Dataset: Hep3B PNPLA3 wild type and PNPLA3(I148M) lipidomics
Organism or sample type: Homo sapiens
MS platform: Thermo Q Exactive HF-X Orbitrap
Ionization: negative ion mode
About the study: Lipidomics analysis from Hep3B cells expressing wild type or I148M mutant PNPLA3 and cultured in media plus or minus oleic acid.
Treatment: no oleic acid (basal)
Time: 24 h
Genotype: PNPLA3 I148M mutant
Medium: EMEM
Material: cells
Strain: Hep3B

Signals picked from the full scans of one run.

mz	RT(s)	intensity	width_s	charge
808.555	869	5.8e4	6	-
752.561	869	5.8e4	6	-
917.614	870	1.5e5	8	-
1600.149	870	1.3e5	8	1
612.559	870	9.0e4	7	-
802.517	870	8.1e4	12	-
208.152	870	7.8e4	20	-
872.564	870	5.8e4	21	-
849.598	871	1.2e5	27	1
824.581	871	1.1e5	17	-
833.045	871	1.1e5	12	-
454.435	871	7.6e4	41	-
947.590	871	7.3e4	23	-
714.544	871	7.3e4	10	-
742.539	871	6.9e4	16	-
719.586	871	6.3e4	4	-
836.619	872	2.2e5	17	-
962.566	872	2.2e5	24	1
1621.217	872	2.0e5	13	-
774.592	872	1.1e5	17	-
694.599	872	9.9e4	5	-
1031.556	872	5.9e4	14	-
1449.843	873	1.4e5	7	1
832.682	873	1.2e5	11	-
888.574	873	1.2e5	8	1
1594.196	873	7.3e4	6	-
949.522	873	6.7e4	8	-
801.629	873	6.4e4	5	-
680.546	873	5.7e4	5	-
988.580	873	5.6e4	18	-
208.408	873	3.9e4	8	-
969.586	873	1.8e5	27	-
1148.768	873	1.3e5	6	1
1335.855	873	9.6e4	6	1
778.637	873	8.9e4	34	-
825.650	873	8.4e4	17	-
582.529	873	7.1e4	4	-
1263.764	873	6.8e4	8	-
841.624	874	4.8e4	19	-
1689.206	874	4.7e4	8	-
840.669	874	3.8e4	7	-
215.092	874	3.4e4	12	-
890.594	876	3.1e5	11	1
1262.759	876	1.0e5	7	-
946.587	876	1.0e5	23	-
916.569	876	9.6e4	23	1
870.622	876	8.9e4	15	-
934.655	876	4.4e4	14	-
846.600	877	1.7e5	5	1
1036.569	877	1.5e5	19	1
1030.553	877	1.2e5	23	-
1104.557	877	6.4e4	18	1
991.635	877	5.4e4	7	-
786.529	877	4.5e4	21	-
918.645	877	4.2e4	11	-
302.830	877	3.8e4	14	-
792.575	877	3.6e4	18	-
688.589	878	1.3e5	7	1
1098.540	878	8.1e4	13	-
756.577	878	7.0e4	6	-
650.517	878	5.3e4	14	-
648.469	878	3.8e4	29	-
732.556	879	1.1e5	7	1
752.561	879	5.2e4	6	1
885.565	879	3.6e4	16	-
757.647	879	3.4e4	15	-
764.560	880	2.5e5	6	1
1452.893	880	4.2e4	5	-
892.603	881	9.2e4	16	-
852.658	881	4.5e4	8	-
776.601	881	4.4e4	4	-
769.622	881	1.3e5	14	1
611.564	881	1.1e5	18	-
647.466	881	1.0e5	91	-
931.549	881	4.7e4	8	1
699.496	881	4.5e4	14	-
599.529	881	3.9e4	10	-
811.535	881	3.5e4	43	-
1164.762	882	1.6e5	7	1
894.628	882	7.9e4	8	-
924.528	882	7.9e4	6	1
884.563	882	5.8e4	14	-
626.548	882	4.6e4	15	-
897.632	883	2.3e5	15	1
998.534	883	5.4e4	5	-
718.563	883	4.4e4	5	-
992.516	883	3.9e4	5	-
744.516	883	3.7e4	4	-
959.603	883	3.6e4	10	-
667.514	883	3.5e4	30	-
1423.828	884	2.3e5	7	1
777.634	884	1.7e5	40	-
736.572	884	1.4e5	7	1
930.547	884	1.2e5	6	-
668.584	884	7.6e4	6	-
1508.917	884	6.2e4	5	1
650.573	884	4.4e4	5	-
966.623	884	4.3e4	13	-
1397.852	885	1.1e5	6	1
811.582	885	9.6e4	44	1
